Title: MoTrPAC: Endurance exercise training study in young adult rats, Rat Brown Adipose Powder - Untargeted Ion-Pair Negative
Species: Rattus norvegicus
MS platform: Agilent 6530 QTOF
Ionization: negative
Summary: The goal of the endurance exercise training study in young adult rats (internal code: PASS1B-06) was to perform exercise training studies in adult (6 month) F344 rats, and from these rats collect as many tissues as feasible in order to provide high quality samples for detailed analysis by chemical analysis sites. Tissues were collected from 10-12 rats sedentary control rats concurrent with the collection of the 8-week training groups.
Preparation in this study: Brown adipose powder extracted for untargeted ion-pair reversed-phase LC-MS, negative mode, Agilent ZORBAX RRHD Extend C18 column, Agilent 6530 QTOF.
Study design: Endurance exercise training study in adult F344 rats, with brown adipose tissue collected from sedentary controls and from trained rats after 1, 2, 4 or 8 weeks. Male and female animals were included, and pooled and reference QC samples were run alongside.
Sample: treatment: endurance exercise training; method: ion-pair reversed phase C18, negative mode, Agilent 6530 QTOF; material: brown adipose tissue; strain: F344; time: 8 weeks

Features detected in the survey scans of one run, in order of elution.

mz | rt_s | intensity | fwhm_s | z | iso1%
353.028 | 224 | 5.8e3 | 13 | - | -
500.080 | 224 | 2.7e3 | 13 | 1 | 22
366.999 | 226 | 5.1e3 | 11 | - | -
478.100 | 226 | 3.2e3 | 8 | - | -
534.019 | 226 | 2.3e3 | 11 | - | -
215.961 | 227 | 1.1e4 | 6 | 1 | 19
346.011 | 227 | 1.0e4 | 11 | 1 | 38
201.981 | 227 | 7.3e3 | 6 | 1 | 17
115.921 | 227 | 7.2e3 | 7 | - | -
99.926 | 227 | 5.7e3 | 18 | - | -
102.056 | 227 | 4.9e3 | 10 | - | -
100.934 | 227 | 4.5e3 | 6 | - | -
227.961 | 227 | 4.2e3 | 8 | - | -
128.036 | 227 | 2.8e3 | 9 | - | -
132.924 | 228 | 9.5e3 | 7 | - | -
414.126 | 228 | 6.2e3 | 11 | 1 | 18
678.063 | 228 | 3.0e3 | 9 | - | -
349.019 | 229 | 1.1e4 | 11 | 1 | 15
337.063 | 230 | 6.2e3 | 12 | 1 | 13
515.046 | 230 | 5.6e3 | 11 | 1 | 55
718.021 | 230 | 2.3e3 | 4 | - | -
537.027 | 231 | 2.8e3 | 7 | - | -
700.045 | 231 | 2.6e3 | 11 | 1 | 47
359.046 | 231 | 2.4e3 | 6 | - | -
258.979 | 232 | 3.4e3 | 4 | - | -
522.063 | 232 | 3.3e3 | 12 | - | -
261.987 | 232 | 2.7e3 | 9 | - | -
214.989 | 232 | 2.3e3 | 8 | - | -
216.854 | 234 | 4.3e3 | 28 | - | -
244.014 | 234 | 4.0e3 | 5 | - | -
425.992 | 234 | 2.3e3 | 8 | - | -
492.943 | 237 | 2.7e3 | 27 | - | -
130.945 | 238 | 5.7e3 | 13 | - | -
556.970 | 238 | 3.8e3 | 23 | - | -
434.951 | 238 | 3.0e3 | 24 | - | -
480.985 | 239 | 3.9e3 | 22 | - | -
435.966 | 239 | 3.6e3 | 22 | - | -
374.993 | 240 | 5.5e3 | 23 | - | -
398.982 | 240 | 5.4e3 | 24 | - | -
422.995 | 240 | 3.3e3 | 23 | - | -
463.012 | 240 | 2.6e3 | 22 | - | -
381.009 | 241 | 6.0e3 | 13 | - | -
159.941 | 241 | 2.8e3 | 25 | - | -
368.924 | 241 | 2.7e3 | 26 | - | -
611.925 | 241 | 2.4e3 | 22 | - | -
474.968 | 242 | 5.1e3 | 22 | 1 | 25
347.947 | 242 | 5.1e3 | 24 | 1 | 22
416.978 | 242 | 3.0e3 | 26 | - | -
394.962 | 242 | 3.0e3 | 12 | - | -
498.981 | 242 | 3.0e3 | 20 | - | -
340.993 | 242 | 2.9e3 | 23 | - | -
141.017 | 244 | 9.1e3 | 23 | - | -
118.926 | 245 | 3.1e3 | 24 | - | -
326.018 | 245 | 2.6e3 | 9 | - | -
146.046 | 246 | 4.6e3 | 5 | - | -
244.014 | 246 | 4.5e3 | 9 | - | -
315.081 | 246 | 4.3e3 | 5 | - | -
258.981 | 246 | 3.0e3 | 4 | - | -
124.008 | 246 | 2.9e3 | 12 | - | -
245.972 | 246 | 2.8e3 | 4 | - | -
331.047 | 246 | 2.3e3 | 4 | - | -
408.020 | 247 | 3.0e3 | 12 | - | -
199.851 | 248 | 3.5e3 | 26 | - | -
59.015 | 249 | 3.3e3 | 24 | - | -
236.972 | 250 | 6.5e3 | 26 | - | -
267.935 | 250 | 6.1e3 | 25 | 1 | 17
392.965 | 250 | 5.0e3 | 24 | 1 | 25
316.979 | 250 | 5.0e3 | 25 | - | -
531.922 | 250 | 2.7e3 | 8 | - | -
449.917 | 250 | 2.6e3 | 27 | - | -
516.955 | 251 | 3.6e3 | 9 | - | -
529.924 | 252 | 4.6e3 | 23 | - | -
511.952 | 252 | 3.4e3 | 23 | - | -
576.937 | 252 | 3.0e3 | 8 | - | -
455.994 | 252 | 2.8e3 | 22 | - | -
413.983 | 252 | 2.3e3 | 23 | - | -
353.963 | 252 | 2.3e3 | 23 | - | -
412.934 | 252 | 2.3e3 | 25 | - | -
299.006 | 253 | 7.0e3 | 23 | - | -
429.950 | 253 | 5.9e3 | 22 | - | -
282.084 | 253 | 5.1e3 | 6 | - | -
447.922 | 253 | 4.9e3 | 23 | - | -
456.996 | 253 | 3.3e3 | 22 | - | -
232.870 | 254 | 3.5e3 | 25 | - | -
289.883 | 255 | 2.5e3 | 25 | - | -
231.956 | 258 | 8.2e3 | 6 | - | -
132.031 | 259 | 9.1e3 | 7 | - | -
317.980 | 259 | 7.6e3 | 7 | 1 | 35
436.053 | 259 | 5.8e3 | 5 | - | -
303.015 | 259 | 4.9e3 | 8 | - | -
320.988 | 259 | 3.9e3 | 6 | - | -
115.921 | 259 | 3.3e3 | 5 | - | -
200.973 | 259 | 3.2e3 | 10 | - | -
480.946 | 259 | 2.9e3 | 8 | - | -
324.999 | 259 | 2.5e3 | 8 | - | -
442.069 | 259 | 2.4e3 | 5 | - | -
287.050 | 260 | 9.8e3 | 7 | 1 | 15
244.964 | 260 | 3.0e3 | 7 | - | -
472.999 | 260 | 3.0e3 | 6 | - | -
458.035 | 260 | 2.9e3 | 5 | - | -
229.998 | 261 | 4.8e3 | 11 | - | -
386.988 | 261 | 2.5e3 | 10 | - | -
247.973 | 262 | 2.7e3 | 10 | - | -
199.852 | 264 | 4.1e3 | 16 | - | -
232.869 | 264 | 3.3e3 | 13 | - | -
574.946 | 265 | 2.4e3 | 11 | - | -
124.009 | 266 | 3.1e3 | 7 | - | -
392.965 | 267 | 5.0e3 | 13 | 1 | 27
474.968 | 267 | 4.0e3 | 17 | - | -
480.984 | 267 | 3.0e3 | 12 | - | -
410.939 | 268 | 3.6e3 | 18 | - | -
556.970 | 269 | 2.8e3 | 11 | 1 | 39
365.136 | 270 | 4.5e3 | 10 | - | -
381.009 | 270 | 3.5e3 | 12 | - | -
435.966 | 270 | 3.0e3 | 14 | - | -
476.967 | 270 | 2.4e3 | 6 | - | -
342.984 | 271 | 2.8e3 | 8 | - | -
364.965 | 272 | 3.3e3 | 7 | - | -
455.995 | 272 | 2.8e3 | 14 | - | -
266.946 | 273 | 6.5e3 | 10 | - | -
282.940 | 273 | 3.0e3 | 6 | - | -
423.006 | 273 | 2.7e3 | 4 | - | -
955.971 | 274 | 8.3e3 | 3 | - | -
982.997 | 274 | 8.1e3 | 3 | - | -
1122.959 | 274 | 6.1e3 | 4 | - | -
1062.018 | 274 | 4.6e3 | 4 | - | -
1035.938 | 274 | 4.1e3 | 3 | - | -
166.013 | 274 | 3.9e3 | 10 | - | -
282.960 | 274 | 2.4e3 | 6 | - | -
325.011 | 274 | 2.3e3 | 8 | - | -
197.032 | 275 | 1.2e4 | 12 | - | -
335.050 | 275 | 6.3e3 | 8 | - | -
300.952 | 275 | 2.3e3 | 13 | - | -
446.059 | 276 | 2.7e3 | 10 | - | -
331.091 | 276 | 2.5e3 | 8 | - | -
500.001 | 277 | 4.8e3 | 7 | - | -
370.078 | 277 | 4.5e3 | 5 | - | -
443.089 | 277 | 3.8e3 | 5 | - | -
394.947 | 277 | 3.7e3 | 6 | - | -
337.928 | 277 | 3.1e3 | 9 | - | -
451.113 | 277 | 2.8e3 | 6 | - | -
482.997 | 277 | 2.8e3 | 7 | - | -
569.091 | 277 | 2.4e3 | 4 | - | -
322.061 | 278 | 1.1e4 | 8 | - | -
351.133 | 278 | 7.9e3 | 5 | 1 | 25
442.084 | 278 | 7.7e3 | 6 | - | -
246.075 | 278 | 7.4e3 | 8 | 1 | 20
404.064 | 278 | 5.5e3 | 9 | 1 | 25
445.091 | 278 | 4.2e3 | 5 | - | -
427.120 | 278 | 3.9e3 | 7 | 1 | 35
504.039 | 278 | 3.7e3 | 10 | - | -
173.962 | 278 | 3.4e3 | 8 | - | -
173.102 | 278 | 3.4e3 | 6 | - | -
419.030 | 278 | 3.3e3 | 9 | - | -
103.921 | 278 | 3.3e3 | 10 | - | -
500.006 | 278 | 3.2e3 | 8 | - | -
501.028 | 278 | 2.6e3 | 12 | 1 | 51
552.978 | 278 | 2.5e3 | 8 | - | -
346.056 | 278 | 2.4e3 | 9 | - | -
532.177 | 278 | 2.4e3 | 4 | - | -
337.026 | 279 | 9.7e3 | 9 | 1 | 37
340.034 | 279 | 5.4e3 | 8 | - | -
124.008 | 279 | 4.5e3 | 8 | - | -
422.037 | 279 | 4.0e3 | 8 | 1 | 31
509.122 | 279 | 3.2e3 | 6 | - | -
527.093 | 279 | 2.6e3 | 6 | - | -
280.014 | 279 | 2.5e3 | 10 | - | -
470.976 | 279 | 2.3e3 | 14 | 1 | 49
372.994 | 280 | 3.4e3 | 8 | - | -
498.022 | 280 | 2.5e3 | 10 | - | -
373.992 | 282 | 2.5e3 | 66 | - | -
292.993 | 283 | 2.6e3 | 16 | - | -
434.952 | 285 | 2.9e3 | 44 | - | -
429.949 | 286 | 4.4e3 | 41 | - | -
368.923 | 288 | 2.4e3 | 48 | - | -
394.960 | 293 | 2.5e3 | 42 | - | -
118.925 | 294 | 5.1e3 | 21 | - | -
381.009 | 294 | 4.5e3 | 42 | - | -
416.980 | 294 | 2.4e3 | 51 | - | -
141.017 | 296 | 8.4e3 | 50 | - | -
383.115 | 296 | 5.7e3 | 10 | - | -
398.982 | 296 | 5.1e3 | 43 | - | -
516.956 | 296 | 2.9e3 | 39 | - | -
353.963 | 296 | 2.4e3 | 58 | - | -
492.950 | 297 | 2.4e3 | 25 | - | -
347.947 | 298 | 5.8e3 | 47 | - | -
645.089 | 299 | 5.4e3 | 11 | 1 | 31
585.072 | 299 | 2.4e3 | 10 | - | -
531.920 | 300 | 3.2e3 | 39 | - | -
569.103 | 301 | 1.2e4 | 10 | 1 | 22
975.207 | 301 | 7.0e3 | 9 | 1 | 35
603.041 | 301 | 4.6e3 | 8 | - | -
997.189 | 301 | 3.9e3 | 8 | 1 | 41
288.084 | 301 | 3.4e3 | 24 | - | -
627.018 | 301 | 3.1e3 | 13 | 1 | 40
657.948 | 301 | 2.4e3 | 11 | - | -
660.054 | 302 | 3.9e3 | 9 | 1 | 33
286.061 | 302 | 2.8e3 | 9 | - | -
127.002 | 302 | 2.4e3 | 9 | - | -
367.916 | 303 | 4.4e3 | 51 | - | -
